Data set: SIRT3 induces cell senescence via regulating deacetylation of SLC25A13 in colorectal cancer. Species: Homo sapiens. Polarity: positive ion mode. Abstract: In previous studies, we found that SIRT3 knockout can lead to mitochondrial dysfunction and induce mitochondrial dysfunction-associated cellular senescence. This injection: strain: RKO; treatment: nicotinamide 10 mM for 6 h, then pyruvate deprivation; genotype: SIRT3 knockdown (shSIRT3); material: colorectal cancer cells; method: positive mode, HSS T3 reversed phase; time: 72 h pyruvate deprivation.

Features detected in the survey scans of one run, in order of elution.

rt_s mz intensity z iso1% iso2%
13 84.083 5.2e5 - - -
21 115.075 5.4e5 - - -
27 84.084 4.6e5 - - -
38 115.075 5.4e5 - - -
57 88.023 3.1e5 - - -
58 181.950 6.9e5 - - -
58 115.075 5.9e5 - - -
58 102.970 5.8e5 - - -
60 136.953 1.5e6 - - -
60 192.978 3.7e5 - - -
60 118.942 1.5e6 - - -
62 82.537 3.0e6 - - -
62 221.148 6.1e5 - - -
62 130.602 5.4e5 - - -
62 83.536 4.5e5 - - -
62 94.045 3.8e5 - - -
63 179.590 9.2e5 - - -
63 231.034 5.0e5 - - -
63 244.945 4.7e5 - - -
63 184.969 4.4e5 - - -
63 83.038 4.4e5 - - -
63 234.180 4.0e5 - - -
63 173.029 3.6e5 - - -
63 102.115 2.9e5 - - -
64 82.014 4.3e6 1 11 15
64 147.050 3.8e6 1 14 14
64 156.013 3.1e6 1 13 11
64 111.009 2.9e6 1 8 -
64 89.108 2.4e6 - - -
64 175.044 2.3e6 1 12 16
64 174.024 2.3e6 - - -
64 170.065 2.2e6 - - -
64 159.050 1.8e6 - - -
64 133.998 1.8e6 - - -
64 114.987 1.8e6 1 14 12
64 118.035 1.6e6 - - -
64 163.044 1.6e6 1 13 -
64 152.035 1.4e6 - - -
64 127.024 1.3e6 - - -
64 147.024 1.2e6 - - -
64 117.039 1.1e6 - - -
64 169.045 1.1e6 - - -
64 165.060 1.1e6 - - -
64 235.973 1.1e6 - - -
64 177.024 1.0e6 - - -
64 221.930 1.0e6 - - -
64 249.924 9.0e5 - - -
64 193.055 8.1e5 - - -
64 201.096 7.8e5 - - -
64 162.029 6.9e5 - - -
64 227.943 6.1e5 - - -
64 185.065 4.9e5 - - -
64 204.927 4.5e5 - - -
64 203.075 4.2e5 - - -
64 198.060 4.2e5 - - -
64 170.029 4.1e5 - - -
64 135.050 4.1e5 - - -
64 187.081 3.7e5 - - -
64 184.045 3.4e5 - - -
64 189.023 3.4e5 - - -
64 208.954 3.3e5 - - -
64 157.034 3.3e5 - - -
64 172.063 3.3e5 - - -
64 317.899 2.9e5 - - -
65 112.112 3.1e6 - - -
65 241.998 1.5e6 1 27 32
65 168.050 1.5e6 - - -
65 77.009 9.3e5 - - -
65 142.034 7.8e5 - - -
65 159.013 6.0e5 - - -
65 119.019 5.7e5 - - -
65 188.076 5.5e5 - - -
65 358.172 5.3e5 - - -
65 132.076 4.6e5 - - -
65 160.045 4.5e5 - - -
65 261.029 3.5e5 - - -
65 176.021 3.5e5 - - -
65 179.039 3.4e5 - - -
65 286.957 3.1e5 - - -
65 202.979 3.0e5 - - -
66 115.039 1.4e6 - - -
66 133.097 1.3e6 - - -
67 203.222 1.9e6 - - -
67 318.936 1.9e6 - - -
67 268.959 1.9e6 - - -
67 386.923 1.5e6 - - -
67 454.910 1.1e6 - - -
67 270.956 5.6e5 - - -
67 154.979 1.4e6 - - -
67 206.954 9.4e5 - - -
67 205.956 8.7e5 - - -
67 522.897 8.0e5 - - -
67 136.969 5.3e5 - - -
67 379.914 3.3e5 - - -
67 113.115 3.1e5 - - -
68 263.145 5.0e5 - - -
68 794.344 4.3e5 - - -
68 828.337 4.1e5 - - -
68 447.902 3.9e5 - - -
69 476.904 4.6e6 1 20 17
69 544.891 4.5e6 1 20 16
69 612.878 3.4e6 1 23 18
69 748.852 2.8e6 1 27 18
69 816.839 2.3e6 1 32 -
69 884.826 1.9e6 1 30 23
69 725.856 1.5e6 - - -
69 195.098 8.7e5 - - -
69 156.076 8.1e5 - - -
69 288.917 7.7e5 - - -
69 116.040 7.6e5 - - -
69 208.057 6.6e5 - - -
69 183.062 5.5e5 - - -
69 930.818 5.3e5 - - -
69 1020.800 5.2e5 - - -
69 237.145 5.1e5 - - -
69 308.216 5.1e5 - - -
69 726.357 4.6e5 - - -
69 492.878 4.1e5 - - -
69 132.987 3.3e5 - - -
70 680.865 3.4e6 1 24 16
70 83.022 2.7e6 - - -
70 623.875 1.9e6 1 22 -
70 657.869 1.7e6 - - -
70 691.862 1.7e6 - - -
70 124.037 1.6e6 - - -
70 589.882 1.5e6 - - -
70 793.843 1.2e6 - - -
70 827.837 1.2e6 - - -
70 124.073 1.1e6 - - -
70 952.814 1.1e6 1 42 -
70 982.794 1.0e6 - - -
70 861.830 9.6e5 - - -
70 895.823 9.4e5 - - -
70 963.811 9.3e5 - - -
70 699.850 8.6e5 - - -
70 555.888 8.1e5 - - -
70 140.031 7.9e5 - - -
70 745.342 7.8e5 - - -
70 665.855 7.8e5 - - -
70 424.891 7.7e5 - - -
70 941.317 7.6e5 - - -
70 463.024 7.0e5 - - -
70 624.377 6.7e5 2 64 -
70 760.351 6.6e5 2 49 -
70 658.370 6.3e5 - - -
70 141.015 5.8e5 - - -
70 160.968 5.7e5 - - -
70 597.869 5.5e5 - - -
70 277.212 5.1e5 - - -
70 356.904 4.7e5 - - -
70 182.078 4.6e5 - - -
70 157.046 4.4e5 - - -
70 590.383 4.4e5 - - -
70 147.002 4.1e5 - - -
70 181.046 3.9e5 - - -
70 185.114 3.7e5 - - -
70 413.264 3.7e5 - - -
70 998.804 3.6e5 - - -
70 393.081 3.6e5 - - -
71 174.937 4.3e6 - - -
71 804.840 4.2e6 1 14 -
71 642.859 4.1e6 - - -
71 608.866 4.0e6 - - -
71 650.846 3.9e6 - - -
71 676.853 3.9e6 - - -
71 113.057 3.6e6 - - -
71 744.840 3.5e6 - - -
71 309.202 3.4e6 1 21 -
71 106.950 3.3e6 - - -
71 710.847 3.3e6 - - -
71 872.827 3.1e6 - - -
71 1042.795 3.0e6 1 18 -
71 812.827 2.9e6 1 14 -
71 940.814 2.9e6 - - -
71 786.820 2.8e6 - - -
71 778.834 2.5e6 - - -
71 1008.801 2.4e6 - - -
71 327.050 2.1e6 - - -
71 635.374 1.8e6 - - -
71 703.361 1.8e6 - - -
71 771.349 1.7e6 - - -
71 669.368 1.6e6 2 86 -
71 846.821 1.6e6 - - -
71 258.898 1.6e6 - - -
71 540.879 1.6e6 - - -
71 217.046 1.5e6 - - -
71 914.808 1.5e6 - - -
71 759.850 1.4e6 1 22 -
71 880.814 1.4e6 - - -
71 737.355 1.3e6 - - -
71 301.140 1.2e6 - - -
71 567.387 1.2e6 - - -
71 155.031 1.2e6 - - -
71 239.161 1.2e6 - - -
71 168.146 1.1e6 - - -
71 704.864 1.1e6 - - -
71 839.335 1.1e6 - - -
71 873.329 1.1e6 - - -
71 270.976 1.1e6 - - -
71 948.801 1.0e6 - - -
71 772.852 1.0e6 - - -
71 805.342 9.5e5 2 64 -
71 643.362 9.4e5 - - -
71 616.853 9.1e5 - - -
71 711.349 8.9e5 - - -
71 533.394 8.1e5 - - -
71 636.877 8.0e5 - - -
71 313.034 7.6e5 - - -
71 85.649 7.5e5 - - -
71 975.310 7.1e5 2 145 -
71 137.093 7.1e5 - - -
71 125.021 7.0e5 - - -
71 395.037 6.3e5 - - -
71 380.895 6.2e5 - - -
71 631.862 5.8e5 - - -
71 801.830 5.3e5 - - -
71 173.078 5.1e5 - - -
71 211.093 5.1e5 - - -
71 82.027 4.9e5 - - -
71 835.824 4.7e5 - - -
71 167.103 4.2e5 - - -
71 666.985 4.2e5 - - -
71 85.648 3.7e5 - - -
72 185.041 2.7e6 - - -
72 135.002 2.5e6 - - -
72 166.047 1.5e6 - - -
72 167.031 1.4e6 - - -
72 106.026 1.3e6 - - -
72 406.947 1.2e6 - - -
72 136.048 1.0e6 - - -
72 394.872 9.6e5 - - -
72 138.052 9.2e5 - - -
72 259.063 8.5e5 - - -
72 154.047 7.1e5 - - -
72 226.068 6.9e5 - - -
72 209.077 6.2e5 - - -
72 181.083 5.0e5 - - -
72 326.885 5.0e5 - - -
72 293.207 4.8e5 - - -
72 217.104 4.5e5 - - -
72 171.026 3.8e5 - - -
72 150.052 3.5e5 - - -
72 174.013 3.2e5 - - -
72 178.047 3.1e5 - - -
73 191.076 4.0e6 - - -
73 248.890 4.0e6 - - -
73 186.911 3.7e6 - - -
73 304.999 3.4e6 - - -
73 155.078 1.7e6 - - -
73 122.924 1.3e6 - - -
73 152.068 8.9e5 - - -
73 187.057 5.4e5 - - -
73 123.041 4.7e5 - - -
73 197.078 4.3e5 - - -
74 358.861 4.8e6 - - -
74 244.869 4.5e6 - - -
74 342.846 3.9e6 - - -
74 312.856 3.5e6 - - -
74 169.094 3.1e6 - - -
74 158.921 2.8e6 - - -
74 278.206 2.6e6 - - -
74 420.882 2.4e6 - - -
74 354.893 1.7e6 - - -
74 284.909 4.8e6 - - -
74 282.843 4.5e6 - - -
74 268.893 3.8e6 - - -
74 406.791 2.5e6 - - -
74 408.788 2.4e6 - - -
74 466.746 2.1e6 - - -
75 402.822 4.6e6 - - -
75 98.919 4.6e6 - - -
75 460.781 4.6e6 - - -
75 268.845 4.6e6 - - -
75 282.822 4.4e6 - - -
75 394.791 4.3e6 - - -
75 326.803 4.1e6 - - -
75 458.784 4.0e6 - - -
75 280.825 3.9e6 - - -
75 224.864 3.8e6 - - -
75 344.864 3.7e6 - - -
75 338.804 3.5e6 - - -
75 112.896 3.4e6 - - -
75 150.932 3.4e6 - - -
75 518.739 3.3e6 - - -
75 340.801 3.1e6 - - -
75 234.893 2.9e6 - - -
75 408.768 2.5e6 - - -
75 350.809 2.5e6 - - -
75 290.854 2.4e6 - - -
75 336.832 2.4e6 - - -
75 348.812 2.3e6 - - -
75 396.762 2.2e6 - - -
75 210.887 2.1e6 - - -
75 468.812 1.9e6 - - -
75 464.749 1.7e6 - - -
75 154.880 1.6e6 - - -
75 296.820 1.5e6 - - -
75 142.900 1.5e6 - - -
75 164.909 1.3e6 - - -
75 356.775 1.1e6 - - -
75 114.892 9.8e5 - - -
75 298.817 9.6e5 - - -
75 414.733 9.1e5 - - -
75 468.744 8.3e5 - - -
75 218.185 6.7e5 - - -
76 228.036 4.6e6 - - -
76 384.762 4.4e6 - - -
76 380.768 3.8e6 - - -
76 442.720 3.4e6 - - -
76 270.796 2.8e6 - - -
76 398.759 2.7e6 - - -
76 200.858 2.3e6 - - -
76 120.003 2.3e6 - - -
76 438.726 2.1e6 - - -
76 214.835 1.3e6 - - -
76 400.756 1.3e6 - - -
76 212.838 1.2e6 - - -
76 156.877 1.1e6 - - -
76 342.798 1.0e6 - - -
76 238.966 9.0e5 - - -
77 155.042 4.7e6 - - -
77 374.733 4.6e6 - - -
77 430.694 4.3e6 - - -
77 312.781 4.3e6 - - -
77 432.691 4.3e6 - - -
77 110.071 4.1e6 - - -
77 150.013 3.8e6 - - -
77 238.044 3.7e6 - - -
77 456.718 3.1e6 - - -
77 164.008 3.1e6 - - -
77 222.028 3.0e6 - - -
77 150.075 2.7e6 - - -
77 264.013 2.6e6 - - -
77 490.650 2.6e6 - - -
77 370.739 2.6e6 - - -
77 434.689 2.3e6 - - -
77 330.752 2.3e6 - - -
77 488.653 2.3e6 - - -
77 177.024 2.3e6 - - -
77 169.985 2.3e6 - - -
77 258.864 2.1e6 - - -
77 128.031 2.1e6 - - -
77 274.790 2.0e6 - - -
77 260.026 2.0e6 - - -
77 207.971 2.0e6 - - -
77 514.676 1.9e6 - - -
77 376.730 1.9e6 - - -
77 454.721 1.9e6 - - -
77 428.697 1.9e6 - - -
77 185.989 1.9e6 - - -
77 388.710 1.8e6 - - -
77 332.749 1.8e6 - - -
77 458.715 1.7e6 - - -
77 285.994 1.7e6 - - -
77 260.814 1.7e6 - - -
77 318.819 1.6e6 - - -
77 446.668 1.6e6 - - -
77 572.634 1.5e6 - - -
77 316.822 1.4e6 - - -
77 199.990 1.4e6 - - -
77 390.707 1.3e6 - - -
77 574.631 1.3e6 - - -
77 148.003 1.3e6 - - -
77 434.736 1.3e6 - - -
77 516.673 1.2e6 - - -
77 318.772 1.2e6 - - -
77 257.948 1.2e6 - - -
77 376.778 1.1e6 - - -
77 354.778 1.1e6 - - -
77 328.755 1.0e6 - - -
77 323.888 9.0e5 - - -
77 374.781 8.9e5 - - -
77 472.692 8.7e5 - - -
77 265.930 8.5e5 - - -
77 436.733 8.2e5 - - -
77 512.678 7.9e5 - - -
77 474.689 5.6e5 - - -
78 134.044 4.8e6 - - -
78 185.031 4.6e6 - - -
78 143.987 3.1e6 - - -
78 178.008 2.8e6 - - -
78 156.026 2.6e6 - - -
78 221.987 2.6e6 - - -
78 106.050 2.5e6 - - -
78 151.047 2.4e6 - - -
78 132.065 2.3e6 - - -
78 180.002 2.1e6 - - -
78 133.060 2.0e6 - - -
78 104.141 1.9e6 - - -
78 310.997 1.6e6 - - -
78 263.123 1.6e6 - - -
78 207.013 1.4e6 - - -
78 293.083 1.3e6 - - -
78 104.113 8.3e5 - - -
78 156.963 5.5e5 - - -
79 283.987 3.3e6 - - -
79 341.945 1.5e6 - - -
79 126.022 1.4e6 - - -
79 158.021 1.2e6 - - -
79 403.945 1.0e6 - - -
